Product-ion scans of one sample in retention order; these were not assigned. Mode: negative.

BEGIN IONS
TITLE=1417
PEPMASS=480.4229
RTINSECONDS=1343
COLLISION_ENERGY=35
334.926 244
390.962 330
408.897 154
418.016 156
435.767 153
457.505 403
461.869 999
470.780 331
END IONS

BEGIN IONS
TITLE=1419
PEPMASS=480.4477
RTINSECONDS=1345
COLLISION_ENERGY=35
390.048 559
392.777 439
413.009 594
434.310 999
434.911 803
458.827 500
END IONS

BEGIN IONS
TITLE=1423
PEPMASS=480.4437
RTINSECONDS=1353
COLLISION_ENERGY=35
286.226 783
331.165 365
334.768 574
391.924 849
431.869 334
433.917 526
434.721 999
443.848 396
457.807 744
462.888 585
END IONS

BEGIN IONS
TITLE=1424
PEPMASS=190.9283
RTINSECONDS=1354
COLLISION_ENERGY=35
102.884 25
146.898 999
END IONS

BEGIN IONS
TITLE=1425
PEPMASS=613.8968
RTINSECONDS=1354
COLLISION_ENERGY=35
525.818 167
551.336 207
561.291 305
567.827 575
569.753 150
576.489 167
591.326 379
606.328 999
END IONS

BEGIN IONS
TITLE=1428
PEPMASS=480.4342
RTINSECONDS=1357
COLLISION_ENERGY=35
292.880 632
331.031 599
334.959 482
391.058 466
392.979 378
424.829 489
433.973 805
444.782 525
448.124 999
463.147 571
END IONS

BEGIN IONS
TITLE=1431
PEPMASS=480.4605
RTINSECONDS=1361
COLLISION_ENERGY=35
332.893 145
386.899 492
434.014 107
435.779 132
458.022 561
461.833 999
462.825 157
END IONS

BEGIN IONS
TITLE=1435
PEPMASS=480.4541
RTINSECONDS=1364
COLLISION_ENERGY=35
366.101 131
392.459 611
402.900 205
433.860 999
457.914 302
461.885 210
463.046 249
471.104 567
472.868 57
END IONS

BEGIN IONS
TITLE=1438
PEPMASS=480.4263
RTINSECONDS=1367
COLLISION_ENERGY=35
379.017 239
389.801 388
391.876 257
433.695 999
437.241 181
462.127 854
464.363 274
470.239 181
END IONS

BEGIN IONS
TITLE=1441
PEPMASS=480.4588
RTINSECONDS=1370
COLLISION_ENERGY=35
390.148 503
392.724 800
422.467 173
434.714 308
436.869 241
461.766 999
462.716 331
END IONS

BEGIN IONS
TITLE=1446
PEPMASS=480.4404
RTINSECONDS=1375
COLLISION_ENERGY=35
261.164 188
410.818 218
433.841 785
435.226 632
435.961 157
462.655 999
471.687 817
END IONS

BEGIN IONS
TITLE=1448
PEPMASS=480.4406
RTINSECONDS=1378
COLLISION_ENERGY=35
331.065 394
388.863 511
433.882 999
436.122 364
436.770 961
462.010 315
462.659 417
471.652 899
END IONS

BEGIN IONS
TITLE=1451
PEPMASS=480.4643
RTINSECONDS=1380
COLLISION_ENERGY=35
334.099 518
334.934 476
361.770 415
407.947 558
433.960 553
436.073 999
436.884 474
462.037 695
462.919 455
471.451 374
END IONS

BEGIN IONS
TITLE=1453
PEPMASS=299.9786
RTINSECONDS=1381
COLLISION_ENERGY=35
193.818 57
231.934 538
253.026 326
254.203 999
256.132 102
256.765 117
280.756 103
282.029 478
283.977 530
284.951 94
END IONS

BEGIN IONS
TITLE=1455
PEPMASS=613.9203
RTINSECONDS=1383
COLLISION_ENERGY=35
236.030 231
462.319 301
523.745 243
552.966 174
569.619 246
596.096 207
605.228 999
611.525 524
END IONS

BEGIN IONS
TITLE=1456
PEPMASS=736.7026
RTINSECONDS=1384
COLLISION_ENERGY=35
648.288 497
713.713 787
714.864 999
END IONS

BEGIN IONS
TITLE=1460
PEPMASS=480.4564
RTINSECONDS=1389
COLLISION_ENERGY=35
168.916 257
364.132 178
408.748 270
435.067 551
435.921 363
449.322 902
457.113 649
462.035 747
463.118 999
471.336 670
END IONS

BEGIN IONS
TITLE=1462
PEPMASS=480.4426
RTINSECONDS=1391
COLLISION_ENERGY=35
275.239 108
407.057 121
408.676 178
434.039 999
435.378 667
436.113 514
448.885 300
450.394 106
457.293 252
461.706 106
END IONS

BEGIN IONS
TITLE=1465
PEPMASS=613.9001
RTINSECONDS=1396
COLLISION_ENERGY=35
596.013 744
598.802 999
599.750 304
609.431 265
END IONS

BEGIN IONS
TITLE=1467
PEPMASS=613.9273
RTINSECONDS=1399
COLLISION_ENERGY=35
273.205 999
525.449 933
567.788 905
598.713 833
611.661 578
END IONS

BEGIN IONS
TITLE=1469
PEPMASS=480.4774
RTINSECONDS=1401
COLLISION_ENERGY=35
211.203 276
388.991 379
390.046 453
392.056 327
392.994 806
394.229 777
411.827 999
434.448 508
462.145 634
471.368 843
END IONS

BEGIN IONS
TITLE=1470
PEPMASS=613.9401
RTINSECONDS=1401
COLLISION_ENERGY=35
553.338 894
590.770 999
595.328 653
603.949 515
604.611 153
607.157 295
END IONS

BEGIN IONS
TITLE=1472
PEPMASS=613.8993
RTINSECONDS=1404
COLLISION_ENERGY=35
539.635 212
551.853 274
560.053 309
569.334 572
582.408 999
586.562 370
595.256 182
605.167 243
END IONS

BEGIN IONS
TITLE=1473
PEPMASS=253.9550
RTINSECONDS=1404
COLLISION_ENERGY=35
190.088 62
191.156 44
207.139 604
208.054 963
210.112 248
211.121 47
235.956 999
END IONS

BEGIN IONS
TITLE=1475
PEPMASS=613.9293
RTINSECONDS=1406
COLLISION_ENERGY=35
475.122 373
568.097 999
568.892 248
END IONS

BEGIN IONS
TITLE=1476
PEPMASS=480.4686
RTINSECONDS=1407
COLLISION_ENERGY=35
358.848 105
372.055 368
388.189 115
390.056 762
406.713 212
407.892 500
434.063 999
435.703 124
457.062 223
470.701 476
END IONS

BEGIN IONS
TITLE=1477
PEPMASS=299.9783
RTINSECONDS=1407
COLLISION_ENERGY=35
207.059 146
208.125 174
210.081 149
253.232 485
254.082 999
257.139 104
281.063 263
282.084 357
284.339 98
285.207 69
END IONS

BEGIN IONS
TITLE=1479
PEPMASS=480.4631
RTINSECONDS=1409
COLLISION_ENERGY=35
282.143 556
374.774 251
412.778 461
435.106 338
435.930 231
457.492 380
461.866 834
463.048 764
471.546 999
END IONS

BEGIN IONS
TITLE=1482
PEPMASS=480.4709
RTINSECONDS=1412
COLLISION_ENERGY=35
377.824 802
378.706 319
412.846 926
427.060 808
433.972 532
434.683 495
451.901 384
457.196 598
462.277 665
462.999 999
END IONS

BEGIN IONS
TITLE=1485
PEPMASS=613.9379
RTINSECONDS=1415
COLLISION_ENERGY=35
481.701 159
523.845 113
536.100 357
546.432 170
567.586 455
571.035 322
580.307 999
595.680 333
END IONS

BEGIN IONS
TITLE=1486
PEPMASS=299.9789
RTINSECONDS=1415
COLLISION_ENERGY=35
169.207 285
207.096 240
232.068 131
237.965 354
244.851 90
253.095 136
254.165 999
256.080 96
281.913 764
283.891 129
END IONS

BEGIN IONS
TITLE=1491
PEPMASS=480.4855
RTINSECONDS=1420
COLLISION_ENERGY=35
334.789 999
388.874 304
434.170 228
435.068 206
435.738 748
436.852 453
443.904 283
451.845 250
461.923 888
471.972 286
END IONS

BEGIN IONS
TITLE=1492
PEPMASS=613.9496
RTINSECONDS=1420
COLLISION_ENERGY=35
486.439 717
509.137 369
558.995 764
567.708 559
569.705 999
570.323 370
598.835 813
END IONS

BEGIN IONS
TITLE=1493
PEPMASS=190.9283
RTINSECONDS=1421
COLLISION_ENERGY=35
146.912 999
173.157 35
END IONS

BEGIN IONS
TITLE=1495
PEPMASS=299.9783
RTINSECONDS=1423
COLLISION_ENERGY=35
202.807 61
207.027 497
208.119 67
238.170 67
253.043 67
254.052 999
255.896 163
265.964 77
281.860 664
284.043 685
END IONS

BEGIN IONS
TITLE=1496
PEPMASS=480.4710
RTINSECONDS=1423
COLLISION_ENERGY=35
424.385 386
434.294 747
435.060 372
461.103 171
461.863 790
462.738 999
465.212 848
END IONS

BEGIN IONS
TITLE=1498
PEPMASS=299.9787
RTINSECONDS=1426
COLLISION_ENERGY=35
208.022 252
212.158 130
231.862 225
252.980 390
254.011 999
271.943 174
281.000 291
281.989 676
283.105 406
284.130 184
END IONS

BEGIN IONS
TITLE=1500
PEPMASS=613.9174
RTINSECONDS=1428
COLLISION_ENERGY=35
230.209 198
567.338 761
569.987 999
570.695 619
578.178 527
581.642 330
587.132 167
595.719 510
END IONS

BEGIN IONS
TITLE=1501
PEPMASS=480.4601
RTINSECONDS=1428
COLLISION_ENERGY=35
221.921 104
270.989 126
391.896 142
419.108 118
436.859 477
448.656 137
457.844 270
462.229 999
464.887 294
472.014 202
END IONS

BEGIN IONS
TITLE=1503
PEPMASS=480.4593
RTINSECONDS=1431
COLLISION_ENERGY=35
333.878 190
337.004 212
374.868 283
391.003 136
433.821 955
436.174 435
458.034 588
462.018 999
462.942 559
465.003 128
END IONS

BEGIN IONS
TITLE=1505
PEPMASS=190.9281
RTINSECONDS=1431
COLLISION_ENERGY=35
146.923 999
END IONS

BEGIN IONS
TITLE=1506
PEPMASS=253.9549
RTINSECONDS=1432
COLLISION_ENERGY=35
180.168 27
207.133 433
208.081 718
210.034 45
222.117 66
224.017 51
235.896 999
239.263 25
END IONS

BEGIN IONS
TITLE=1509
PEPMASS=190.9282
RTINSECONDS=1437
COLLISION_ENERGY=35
146.923 999
173.040 39
END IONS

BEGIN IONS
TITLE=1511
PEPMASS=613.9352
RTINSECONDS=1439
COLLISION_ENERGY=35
523.992 999
541.886 406
568.037 296
569.528 461
571.127 351
END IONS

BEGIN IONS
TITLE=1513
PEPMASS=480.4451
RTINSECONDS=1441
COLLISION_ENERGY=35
380.961 929
385.341 350
390.776 285
419.041 515
423.387 347
434.029 495
435.865 474
444.107 999
447.846 348
462.517 263
END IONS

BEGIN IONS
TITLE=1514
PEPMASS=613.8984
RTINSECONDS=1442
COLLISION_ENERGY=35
440.392 91
539.940 197
573.107 783
584.176 507
586.640 445
590.203 89
595.872 999
596.542 270
END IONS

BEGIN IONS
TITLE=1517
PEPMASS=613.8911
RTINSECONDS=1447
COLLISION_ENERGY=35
567.942 228
569.891 160
571.368 999
572.042 489
582.557 452
595.773 600
END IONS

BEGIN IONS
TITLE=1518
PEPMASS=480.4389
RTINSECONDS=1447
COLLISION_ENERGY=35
344.802 196
389.191 340
390.412 198
419.111 391
423.495 643
435.178 188
435.891 267
457.955 539
461.758 999
462.688 194
END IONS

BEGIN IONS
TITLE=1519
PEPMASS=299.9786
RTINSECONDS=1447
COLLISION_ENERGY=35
207.080 270
208.117 63
231.949 115
237.301 107
239.277 82
252.978 122
254.049 999
272.996 80
282.064 420
283.955 384
END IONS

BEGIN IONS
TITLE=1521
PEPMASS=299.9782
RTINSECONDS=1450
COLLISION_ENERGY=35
207.095 403
208.045 191
237.246 54
253.067 675
254.016 999
255.914 92
272.214 43
283.085 128
284.133 160
284.968 136
END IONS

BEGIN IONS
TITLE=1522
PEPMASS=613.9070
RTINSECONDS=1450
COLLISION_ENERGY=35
272.314 593
526.177 449
546.958 334
560.721 449
568.028 305
586.154 999
591.465 620
END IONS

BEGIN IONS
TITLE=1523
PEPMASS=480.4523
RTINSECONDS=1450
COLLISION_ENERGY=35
418.979 109
434.196 524
434.941 201
435.770 129
436.741 207
457.219 999
458.413 460
462.137 503
462.849 170
471.375 658
END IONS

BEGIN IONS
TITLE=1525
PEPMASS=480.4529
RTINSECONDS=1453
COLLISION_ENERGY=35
320.990 406
391.867 482
395.741 748
433.711 413
434.509 425
436.473 338
457.997 299
461.818 840
463.482 455
470.693 999
END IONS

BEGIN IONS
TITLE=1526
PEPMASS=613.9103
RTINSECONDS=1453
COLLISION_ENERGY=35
560.744 208
567.207 420
569.946 414
582.023 749
590.459 464
591.203 591
592.434 194
595.988 999
END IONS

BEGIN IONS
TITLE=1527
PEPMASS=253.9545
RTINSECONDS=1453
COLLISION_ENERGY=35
198.882 32
207.041 207
208.018 999
209.065 57
210.232 24
224.202 57
235.856 426
END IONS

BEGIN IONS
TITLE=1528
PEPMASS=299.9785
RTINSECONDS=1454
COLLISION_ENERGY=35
207.098 207
207.859 197
227.149 114
231.859 171
252.953 147
254.086 999
256.152 96
282.091 185
283.120 321
284.204 343
END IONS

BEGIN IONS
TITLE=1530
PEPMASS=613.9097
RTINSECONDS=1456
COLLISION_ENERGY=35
326.770 350
542.024 999
572.442 590
595.704 601
END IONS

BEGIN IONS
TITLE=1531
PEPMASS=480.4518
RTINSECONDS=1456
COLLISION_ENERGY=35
288.993 232
351.226 245
355.040 327
397.983 365
412.971 397
417.432 457
434.928 694
457.953 682
462.687 999
471.866 480
END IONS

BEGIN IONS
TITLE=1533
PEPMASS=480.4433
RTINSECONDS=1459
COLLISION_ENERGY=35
389.650 545
390.723 186
396.110 220
408.846 146
419.003 220
433.888 999
435.020 166
450.187 499
455.010 508
END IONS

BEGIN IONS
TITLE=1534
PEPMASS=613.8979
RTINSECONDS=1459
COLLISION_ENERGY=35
540.117 276
568.208 479
585.769 422
589.785 999
599.661 421
608.288 392
END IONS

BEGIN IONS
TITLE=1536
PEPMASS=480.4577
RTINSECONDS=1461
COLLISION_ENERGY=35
333.972 182
377.115 136
391.888 146
427.212 436
433.855 290
435.911 184
457.706 353
460.113 173
461.793 165
462.909 999
END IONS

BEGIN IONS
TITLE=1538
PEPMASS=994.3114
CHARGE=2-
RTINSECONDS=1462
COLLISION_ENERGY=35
921.708 999
END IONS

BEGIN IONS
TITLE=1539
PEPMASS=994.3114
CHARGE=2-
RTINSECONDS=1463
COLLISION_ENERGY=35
986.375 999
END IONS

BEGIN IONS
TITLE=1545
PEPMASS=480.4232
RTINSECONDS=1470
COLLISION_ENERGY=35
388.205 313
396.964 419
412.015 404
413.904 191
421.972 227
437.196 222
444.487 395
450.965 389
461.816 286
462.441 999
END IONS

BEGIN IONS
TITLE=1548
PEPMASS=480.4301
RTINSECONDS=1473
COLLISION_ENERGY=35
318.887 136
394.921 202
433.713 248
435.045 999
435.867 216
441.971 121
458.478 228
460.780 297
462.657 136
474.032 304
END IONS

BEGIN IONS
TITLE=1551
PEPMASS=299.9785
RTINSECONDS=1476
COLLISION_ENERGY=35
206.029 74
206.962 131
208.089 149
231.898 77
253.059 246
254.182 999
255.879 198
281.865 615
283.272 259
284.177 62
END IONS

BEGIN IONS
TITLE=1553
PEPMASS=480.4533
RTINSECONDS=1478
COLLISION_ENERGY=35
176.969 323
258.808 376
387.894 999
400.230 665
407.040 637
418.701 656
434.052 949
436.819 555
462.044 979
465.077 732
END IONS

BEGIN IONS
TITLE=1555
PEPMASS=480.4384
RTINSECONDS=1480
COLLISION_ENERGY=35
372.188 179
388.043 212
390.972 166
412.010 539
433.969 999
436.066 396
436.749 286
458.054 642
462.040 973
471.288 243
END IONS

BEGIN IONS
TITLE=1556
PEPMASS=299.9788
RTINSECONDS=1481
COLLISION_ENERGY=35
207.080 163
208.003 193
231.857 158
253.108 196
254.085 999
257.921 37
270.033 32
282.276 216
283.068 153
284.202 119
END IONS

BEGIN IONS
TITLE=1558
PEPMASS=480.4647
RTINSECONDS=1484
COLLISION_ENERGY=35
207.054 215
287.081 348
308.359 189
388.271 190
397.084 631
434.335 412
435.059 381
452.797 215
457.410 999
472.039 515
END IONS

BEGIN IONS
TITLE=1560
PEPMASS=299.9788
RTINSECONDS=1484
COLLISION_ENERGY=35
207.064 720
231.863 256
253.281 521
254.161 999
255.944 191
264.242 367
280.933 375
282.326 370
283.123 343
284.065 164
END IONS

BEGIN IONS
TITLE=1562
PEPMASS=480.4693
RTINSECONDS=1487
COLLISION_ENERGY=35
399.839 95
412.724 122
418.155 142
433.818 999
435.071 158
457.399 476
461.875 683
466.294 273
END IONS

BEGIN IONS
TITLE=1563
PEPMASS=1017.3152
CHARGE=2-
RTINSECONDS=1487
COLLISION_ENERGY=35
920.604 999
973.462 206
999.498 495
1020.514 123
1890.008 172
END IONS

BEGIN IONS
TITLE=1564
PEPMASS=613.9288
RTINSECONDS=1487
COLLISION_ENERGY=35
533.320 450
545.652 340
568.693 350
581.110 149
585.649 226
590.748 140
595.343 163
596.199 336
604.474 999
END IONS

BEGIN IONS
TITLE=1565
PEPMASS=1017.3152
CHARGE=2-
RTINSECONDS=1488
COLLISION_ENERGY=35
949.516 999
END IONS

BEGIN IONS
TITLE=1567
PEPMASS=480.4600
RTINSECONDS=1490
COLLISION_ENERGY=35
301.180 143
345.104 193
405.805 144
432.844 215
434.325 312
436.083 324
446.912 211
448.708 214
461.973 999
470.877 211
END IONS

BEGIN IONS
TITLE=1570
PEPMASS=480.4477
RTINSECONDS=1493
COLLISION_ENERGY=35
405.826 639
406.437 704
417.145 323
418.039 755
422.728 640
431.477 949
433.891 999
465.702 397
470.876 888
471.871 880
END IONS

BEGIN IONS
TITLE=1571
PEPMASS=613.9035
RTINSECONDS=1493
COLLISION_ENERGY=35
288.261 408
524.886 470
539.698 204
540.350 271
549.564 152
555.001 339
570.048 999
572.850 206
597.371 239
END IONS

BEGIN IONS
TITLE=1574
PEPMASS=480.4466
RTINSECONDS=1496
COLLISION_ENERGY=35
394.919 232
416.770 335
433.888 565
435.808 410
457.900 482
461.940 999
466.042 270
471.514 337
END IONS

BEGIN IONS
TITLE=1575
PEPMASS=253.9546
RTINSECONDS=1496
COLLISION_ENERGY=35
178.998 65
182.048 23
206.056 97
207.027 680
208.046 949
209.264 59
210.115 21
213.135 29
235.913 999
239.022 68
END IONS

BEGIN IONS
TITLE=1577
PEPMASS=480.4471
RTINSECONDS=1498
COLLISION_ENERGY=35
380.115 87
391.123 137
392.958 157
394.920 74
406.676 174
411.863 232
433.864 380
444.426 204
448.841 277
463.118 999
END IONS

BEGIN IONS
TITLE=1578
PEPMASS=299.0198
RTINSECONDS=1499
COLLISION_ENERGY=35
207.048 125
253.097 999
281.100 80
283.070 153
END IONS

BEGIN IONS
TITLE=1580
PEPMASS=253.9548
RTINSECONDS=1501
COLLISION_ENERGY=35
193.234 35
207.122 671
208.143 999
209.225 182
210.003 30
221.813 57
235.971 849
END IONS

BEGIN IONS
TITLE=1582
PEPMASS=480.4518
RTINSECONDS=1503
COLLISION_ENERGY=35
435.076 387
436.833 182
443.329 291
452.513 261
457.286 574
461.780 196
462.957 260
464.387 322
465.524 584
471.010 999
END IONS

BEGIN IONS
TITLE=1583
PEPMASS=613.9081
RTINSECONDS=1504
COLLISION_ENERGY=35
343.851 267
551.880 564
567.716 157
570.112 906
570.721 179
572.524 350
579.238 390
590.184 274
596.498 763
604.362 999
END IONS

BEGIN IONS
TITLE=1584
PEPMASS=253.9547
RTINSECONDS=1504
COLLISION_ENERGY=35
207.079 437
208.017 999
235.945 367
END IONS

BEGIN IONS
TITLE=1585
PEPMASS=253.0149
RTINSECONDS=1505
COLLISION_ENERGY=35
207.041 999
209.009 65
END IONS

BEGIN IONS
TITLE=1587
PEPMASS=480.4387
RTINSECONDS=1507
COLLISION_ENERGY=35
219.001 447
268.188 506
331.129 206
406.842 187
412.894 208
433.692 388
452.294 176
458.023 999
461.882 439
471.548 511
END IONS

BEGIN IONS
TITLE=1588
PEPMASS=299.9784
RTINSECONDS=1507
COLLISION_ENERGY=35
184.195 67
207.125 189
228.185 83
253.177 506
254.039 999
256.256 154
280.703 154
281.877 688
283.171 252
284.103 242
END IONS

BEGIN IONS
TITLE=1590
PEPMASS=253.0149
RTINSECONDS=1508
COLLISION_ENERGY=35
206.994 999
209.057 41
END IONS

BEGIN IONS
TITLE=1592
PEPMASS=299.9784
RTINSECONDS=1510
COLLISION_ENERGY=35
207.055 413
207.983 320
210.101 92
244.808 67
252.938 262
254.002 999
255.834 299
281.988 302
283.137 177
283.998 269
END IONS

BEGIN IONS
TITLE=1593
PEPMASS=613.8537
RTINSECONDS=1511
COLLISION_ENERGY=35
517.169 613
521.758 510
523.608 260
540.928 357
568.031 999
569.451 221
586.880 238
588.069 356
590.479 356
604.679 318
END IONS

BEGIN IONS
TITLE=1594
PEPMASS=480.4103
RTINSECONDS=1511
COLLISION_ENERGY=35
203.205 976
390.787 379
406.945 999
411.888 444
436.995 281
444.521 399
457.483 354
458.362 930
461.917 598
471.843 757
END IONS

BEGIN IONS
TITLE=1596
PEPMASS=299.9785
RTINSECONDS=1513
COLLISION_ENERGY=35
207.103 239
208.106 152
231.892 143
243.195 166
253.045 242
254.058 999
255.877 79
271.152 102
282.156 200
283.213 365
END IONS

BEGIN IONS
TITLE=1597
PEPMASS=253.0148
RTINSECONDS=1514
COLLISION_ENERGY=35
207.040 999
208.962 35
234.777 24
END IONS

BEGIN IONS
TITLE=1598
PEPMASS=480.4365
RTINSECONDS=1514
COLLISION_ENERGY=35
380.766 386
393.031 349
411.710 270
434.041 745
435.700 788
436.777 958
448.241 308
461.904 555
462.862 680
471.336 999
END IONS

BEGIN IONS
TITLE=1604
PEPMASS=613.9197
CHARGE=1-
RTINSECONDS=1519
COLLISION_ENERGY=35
503.608 291
551.439 509
567.683 458
577.783 184
581.073 592
582.004 999
END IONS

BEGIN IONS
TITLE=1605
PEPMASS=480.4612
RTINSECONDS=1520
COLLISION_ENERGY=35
391.231 353
423.404 353
434.241 754
438.982 394
449.428 649
458.065 606
459.754 354
461.770 757
462.774 999
471.809 571
END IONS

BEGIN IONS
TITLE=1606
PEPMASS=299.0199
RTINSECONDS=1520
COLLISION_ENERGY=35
207.076 260
252.997 999
281.138 106
282.995 115
END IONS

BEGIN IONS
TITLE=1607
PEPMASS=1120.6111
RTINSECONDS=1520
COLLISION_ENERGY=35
1102.722 999
END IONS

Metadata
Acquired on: LTQ-FT (Thermo Fisher Scientific)
Sample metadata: a blank or control run
Project: LC-MS analysis of parsley
